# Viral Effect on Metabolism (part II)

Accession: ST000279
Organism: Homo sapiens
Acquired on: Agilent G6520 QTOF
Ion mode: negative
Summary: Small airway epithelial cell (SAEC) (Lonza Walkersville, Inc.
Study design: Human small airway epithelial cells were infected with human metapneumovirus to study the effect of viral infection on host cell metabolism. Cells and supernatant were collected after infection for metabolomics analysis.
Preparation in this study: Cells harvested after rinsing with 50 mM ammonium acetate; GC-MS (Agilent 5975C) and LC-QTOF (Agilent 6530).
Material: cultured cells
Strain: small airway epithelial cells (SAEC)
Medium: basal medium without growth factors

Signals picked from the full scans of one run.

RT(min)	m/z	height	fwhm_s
11.61	238.993	1.2e3	5
11.63	326.851	2.7e3	56
11.63	230.987	2.5e3	151
11.63	204.965	2.3e3	36
11.63	330.979	1.4e3	8
11.63	267.091	1.3e3	17
11.63	557.315	1.2e3	42
11.63	258.924	1.2e3	11
11.64	302.889	1.6e3	67
11.64	286.104	1.6e3	7
11.64	259.070	1.4e3	13
11.64	236.914	1.3e3	12
11.66	220.942	2.5e3	79
11.66	270.931	2.0e3	14
11.66	263.103	1.5e3	15
11.66	238.904	1.4e3	18
11.66	323.199	1.3e3	27
11.68	236.917	1.6e3	19
11.69	637.352	1.4e3	31
11.69	292.916	1.3e3	12
11.71	214.939	3.5e3	86
11.71	294.898	1.4e3	14
11.71	418.257	1.2e3	12
11.73	94.981	3.2e3	116
11.73	494.297	2.1e3	117
11.73	174.956	1.8e3	13
11.73	192.902	1.2e3	18
11.73	201.062	1.2e3	58
11.73	158.990	1.2e3	12
11.74	512.318	1.4e3	24
11.74	471.264	1.4e3	33
11.74	460.287	1.2e3	8
11.76	345.091	1.4e3	10
11.76	114.980	1.2e3	81
11.76	347.219	1.2e3	7
11.78	278.928	2.6e3	48
11.78	275.104	1.7e3	58
11.78	472.259	1.5e3	8
11.78	330.982	1.5e3	5
11.78	462.281	1.3e3	10
11.78	112.985	1.2e3	144
11.78	360.988	1.2e3	17
11.81	181.001	2.8e3	23
11.81	280.982	2.0e3	24
11.81	279.041	1.2e3	34
11.81	382.818	1.2e3	39
11.83	220.065	2.2e3	143
11.83	276.856	1.6e3	20
11.83	530.294	1.2e3	14
11.84	418.251	1.6e3	10
11.84	462.275	1.4e3	7
11.84	490.287	1.4e3	21
11.84	516.290	1.3e3	12
11.84	468.276	1.2e3	8
11.86	211.064	1.8e3	51
11.86	254.880	1.7e3	12
11.86	529.285	1.7e3	59
11.86	232.915	1.5e3	17
11.86	165.021	1.4e3	24
11.86	320.995	1.3e3	66
11.86	255.020	1.2e3	39
11.86	446.258	1.2e3	8
11.88	435.282	2.3e3	22
11.88	365.230	1.8e3	12
11.88	334.894	1.2e3	26
11.89	461.287	2.5e3	42
11.89	291.100	1.9e3	35
11.89	275.051	1.5e3	28
11.89	583.352	1.4e3	52
11.91	196.988	1.4e3	4
11.91	231.978	1.3e3	42
11.91	318.919	1.3e3	8
11.93	360.930	1.8e3	30
11.94	230.913	1.6e3	61
11.94	236.917	1.6e3	45
11.94	365.108	1.4e3	25
11.94	637.348	1.4e3	8
11.96	273.021	2.5e3	63
11.96	432.268	1.5e3	7
11.96	357.217	1.4e3	10
11.98	305.039	2.2e3	33
11.98	354.853	1.2e3	50
11.99	357.168	2.2e3	30
11.99	474.262	1.4e3	20
12.01	473.282	2.0e3	72
12.01	158.989	1.4e3	14
12.03	180.998	2.4e3	47
12.03	310.876	1.7e3	29
12.03	199.170	1.4e3	100
12.03	292.913	1.2e3	25
12.04	463.292	2.1e3	35
12.04	365.229	1.8e3	8
12.04	294.893	1.2e3	20
12.08	460.310	1.7e3	8
12.08	325.018	1.5e3	9
12.08	494.965	1.2e3	26
12.09	609.359	1.5e3	32
12.09	499.277	1.3e3	13
12.09	367.119	1.2e3	25
12.13	280.985	1.7e3	13
12.13	174.957	1.7e3	21
12.13	238.903	1.2e3	29
12.14	286.102	1.6e3	35
12.14	347.210	1.4e3	7
12.14	462.274	1.4e3	22
12.14	158.993	1.2e3	12
12.18	344.971	1.5e3	21
12.18	276.856	1.4e3	23
12.19	245.045	3.6e3	11
12.19	530.304	1.6e3	19
12.19	308.887	1.2e3	39
12.21	663.358	2.3e3	126
12.21	235.181	1.9e3	69
12.21	516.285	1.4e3	33
12.21	501.268	1.3e3	39
12.21	533.276	1.2e3	9
12.21	292.911	1.2e3	9
12.23	192.957	3.4e3	70
12.23	637.343	1.8e3	50
12.23	207.200	1.2e3	16
12.24	291.102	1.9e3	13
12.24	468.269	1.3e3	38
12.26	517.286	2.6e3	80
12.26	399.148	1.7e3	11
12.26	499.278	1.3e3	13
12.28	476.326	2.0e3	31
12.28	608.383	1.7e3	103
12.28	191.067	1.2e3	12
12.29	165.037	2.8e3	13
12.29	394.971	1.2e3	11
12.31	194.057	1.4e3	111
12.31	231.981	1.3e3	24
12.31	497.279	1.3e3	17
12.31	292.913	1.3e3	8
12.31	420.248	1.2e3	20
12.31	625.395	1.2e3	113
12.33	232.917	1.9e3	12
12.33	194.983	1.4e3	44
12.34	471.262	1.8e3	17
12.34	308.100	1.6e3	10
12.34	608.386	1.2e3	14
12.34	565.318	1.2e3	44
12.36	537.336	1.4e3	60
12.38	531.282	2.1e3	43
12.38	444.245	1.9e3	83
12.39	261.127	1.9e3	125
12.39	261.057	1.9e3	98
12.39	289.081	1.8e3	18
12.39	624.405	1.3e3	73
12.41	291.100	2.0e3	20
12.41	502.253	1.8e3	84
12.41	248.046	1.8e3	33
12.41	583.346	1.7e3	40
12.41	516.290	1.7e3	41
12.41	492.294	1.2e3	14
12.43	305.044	2.0e3	31
12.43	280.981	1.8e3	18
12.43	518.283	1.2e3	18
12.44	460.306	1.5e3	22
12.44	532.298	1.2e3	25
12.46	635.357	3.0e3	74
12.46	347.212	1.5e3	13
12.48	472.253	2.2e3	48
12.48	365.233	1.9e3	20
12.48	388.133	1.7e3	86
12.48	497.281	1.3e3	15
12.49	280.984	1.7e3	11
12.49	661.370	1.6e3	97
12.49	339.036	1.5e3	70
12.49	486.253	1.2e3	31
12.49	519.282	1.2e3	14
12.51	503.276	2.9e3	85
12.51	512.319	1.5e3	33
12.51	231.978	1.2e3	23
12.53	217.003	3.2e3	51
12.53	470.255	3.2e3	127
12.53	192.903	1.8e3	65
12.53	330.981	1.6e3	51
12.53	352.865	1.5e3	43
12.53	235.111	1.2e3	37
12.53	420.252	1.2e3	11
12.54	513.296	2.3e3	84
12.54	531.287	2.2e3	37
12.54	530.306	1.8e3	22
12.54	286.102	1.7e3	27
12.54	174.954	1.7e3	33
12.54	334.143	1.6e3	109
12.54	592.328	1.3e3	58
12.54	365.109	1.3e3	37
12.54	543.296	1.2e3	31
12.56	274.053	3.0e3	103
12.56	273.022	2.5e3	9
12.56	192.069	2.4e3	101
12.56	345.088	1.9e3	58
12.56	173.957	1.9e3	79
12.56	468.265	1.4e3	7
12.58	515.292	3.2e3	123
12.58	463.279	2.4e3	6
12.58	529.287	2.0e3	27
12.58	325.021	2.0e3	49
12.58	505.272	1.9e3	69
12.58	201.025	1.6e3	53
12.59	136.937	2.5e3	117
12.59	210.914	2.5e3	78
12.59	232.911	1.5e3	5
12.61	254.878	1.4e3	10
12.63	501.265	1.6e3	20
12.63	636.358	1.3e3	75
12.64	473.278	2.7e3	62
12.64	342.825	2.2e3	26
12.64	188.903	2.0e3	45
12.64	205.053	1.9e3	67
12.64	262.073	1.6e3	8
12.64	116.999	1.2e3	13
12.66	132.937	3.9e3	90
12.66	260.880	2.6e3	27
12.66	474.262	1.6e3	44
12.68	114.926	2.3e3	73
12.68	460.294	1.8e3	10
12.69	304.170	2.2e3	112
12.69	365.230	1.9e3	6
12.69	196.990	1.8e3	47
12.69	238.859	1.2e3	7
12.69	430.248	1.2e3	38
12.69	619.329	1.2e3	32
12.69	277.054	1.1e3	29
12.71	473.284	3.5e3	26
12.71	236.862	3.4e3	28
12.71	475.298	2.3e3	114
12.71	310.876	1.5e3	18
12.73	472.257	1.8e3	5
12.73	225.075	1.3e3	13
12.74	447.272	3.8e3	108
12.74	435.285	3.1e3	72
12.74	462.276	1.7e3	40
12.74	351.094	1.6e3	128
12.76	174.059	2.9e3	133
12.76	414.253	1.9e3	142
12.76	445.267	1.5e3	20
12.76	565.321	1.4e3	23
12.78	154.916	3.8e3	29
12.78	476.331	2.9e3	33
12.78	347.212	1.9e3	34
12.78	275.105	1.7e3	54
12.79	60.994	1.9e3	28
12.79	637.344	1.8e3	26
12.79	609.353	1.8e3	53
12.79	222.889	1.7e3	22
12.79	230.993	1.7e3	7
12.79	418.256	1.6e3	7
12.81	591.334	2.0e3	102
12.81	196.993	1.8e3	16
12.81	662.371	1.4e3	105
12.81	365.112	1.4e3	16
12.81	518.287	1.3e3	7
12.81	206.913	1.3e3	29
12.83	261.125	1.5e3	28
12.83	450.307	1.5e3	55
12.83	165.021	1.5e3	51
12.83	255.025	1.5e3	26
12.83	505.274	1.4e3	28
12.83	377.189	1.2e3	27
12.84	513.289	2.0e3	28
12.84	490.281	1.9e3	30
12.84	531.294	1.3e3	11
12.84	565.310	1.2e3	17
12.84	486.250	1.2e3	29
12.86	471.262	1.6e3	18
12.86	474.270	1.4e3	12
12.86	664.349	1.1e3	14
12.88	417.269	2.3e3	118
12.88	418.250	1.9e3	55
12.88	460.308	1.4e3	8
12.89	449.289	3.2e3	100
12.89	463.280	2.9e3	18
12.89	276.854	2.0e3	27
12.89	271.080	1.7e3	13
12.89	280.985	1.7e3	95
12.89	375.181	1.6e3	35
12.89	529.288	1.5e3	18
12.89	497.277	1.5e3	21
12.89	540.312	1.2e3	103
12.91	607.383	3.8e3	146
12.91	202.054	3.2e3	132
12.91	365.226	2.4e3	10
12.91	448.265	2.2e3	109
12.91	291.102	2.0e3	20
12.91	262.074	1.9e3	123
12.91	472.251	1.8e3	17
12.91	477.320	1.6e3	48
12.91	404.233	1.3e3	20
12.91	232.920	1.3e3	15
12.91	624.408	1.2e3	25
12.93	271.015	1.9e3	14
12.93	530.308	1.5e3	15
12.93	557.323	1.2e3	26
12.93	420.251	1.2e3	24
12.94	514.299	3.2e3	77
12.94	491.277	1.3e3	85
12.94	502.346	1.2e3	25
12.96	501.269	1.4e3	7
12.96	661.370	1.2e3	10
12.96	286.048	1.2e3	17
12.96	533.270	1.2e3	13
12.99	61.989	1.7e3	58
13.01	287.049	2.4e3	14
13.01	230.989	2.1e3	14
13.01	365.233	1.9e3	20
13.01	275.950	1.9e3	7
13.01	194.005	1.5e3	8
13.01	291.925	1.4e3	5
13.01	115.076	1.3e3	111
13.03	209.979	3.2e3	7
13.03	303.023	1.8e3	7
13.03	225.952	1.3e3	7
13.03	388.131	1.2e3	6
13.04	114.019	1.2e3	11
13.06	115.004	3.3e3	12
13.06	88.041	2.1e3	10
13.09	289.965	2.8e3	20
13.09	323.046	2.4e3	8
13.09	361.003	1.9e3	8
13.09	273.992	1.6e3	7
13.14	560.025	3.8e3	10
13.14	228.048	1.4e3	8
13.14	554.015	1.4e3	9
13.14	396.073	1.4e3	14
13.16	544.052	3.4e3	10
13.16	522.068	2.6e3	9
13.16	1054.101	1.7e3	10
13.16	809.154	1.2e3	9
13.16	1076.083	1.2e3	10
13.18	538.043	3.1e3	10
13.18	576.002	2.3e3	9
13.18	1038.125	2.0e3	9
13.18	687.106	1.5e3	11
13.18	582.007	1.3e3	12
13.18	528.078	1.2e3	7
13.19	406.965	2.3e3	12
13.19	266.004	1.6e3	16
13.19	747.041	1.4e3	11
13.19	241.964	1.3e3	11
13.21	885.063	2.3e3	9
13.21	250.029	1.2e3	21
13.23	239.968	2.8e3	16
13.24	204.004	1.6e3	15
13.24	769.022	1.2e3	14
13.26	684.081	2.9e3	16
13.28	305.939	2.7e3	18
13.28	722.041	1.6e3	14
13.29	209.069	2.4e3	43
13.31	330.979	1.6e3	19
13.31	198.016	1.4e3	11
13.33	220.065	1.6e3	6
13.34	154.916	3.0e3	10
13.34	503.277	2.2e3	60
13.34	515.289	2.0e3	11
13.34	271.021	1.7e3	7
13.36	490.289	1.6e3	27
13.36	445.278	1.4e3	10
13.36	505.277	1.2e3	27
13.38	531.288	1.3e3	11
13.39	514.299	3.2e3	62
13.39	227.201	2.2e3	72
13.39	180.992	1.7e3	60
13.39	271.081	1.6e3	11
13.39	957.972	1.6e3	6
13.39	444.245	1.5e3	20
13.39	337.232	1.5e3	64
13.39	516.288	1.4e3	59
13.39	281.248	1.4e3	69
13.39	661.369	1.2e3	56
13.39	1034.992	1.2e3	119
13.41	448.268	2.5e3	19
13.41	375.181	1.7e3	10
13.41	345.089	1.6e3	38
13.41	446.254	1.6e3	46
13.41	255.022	1.4e3	13
13.41	165.024	1.3e3	7
13.43	513.288	1.9e3	26
13.43	592.330	1.3e3	47
13.43	486.251	1.2e3	55
13.44	488.282	3.0e3	60
13.44	445.269	1.3e3	11
13.44	130.995	1.2e3	11
13.46	463.282	2.6e3	58
13.46	470.254	2.3e3	63
13.46	192.070	1.9e3	62
13.46	418.248	1.8e3	13
13.46	174.955	1.7e3	17
13.48	475.300	2.6e3	62
13.48	364.237	1.7e3	66
13.48	529.283	1.5e3	12
13.48	501.273	1.4e3	17
13.49	417.269	2.4e3	62
13.49	517.286	2.2e3	20
13.49	274.053	2.1e3	38
13.49	253.068	2.0e3	18
13.49	262.076	1.7e3	30
13.49	278.048	1.6e3	14
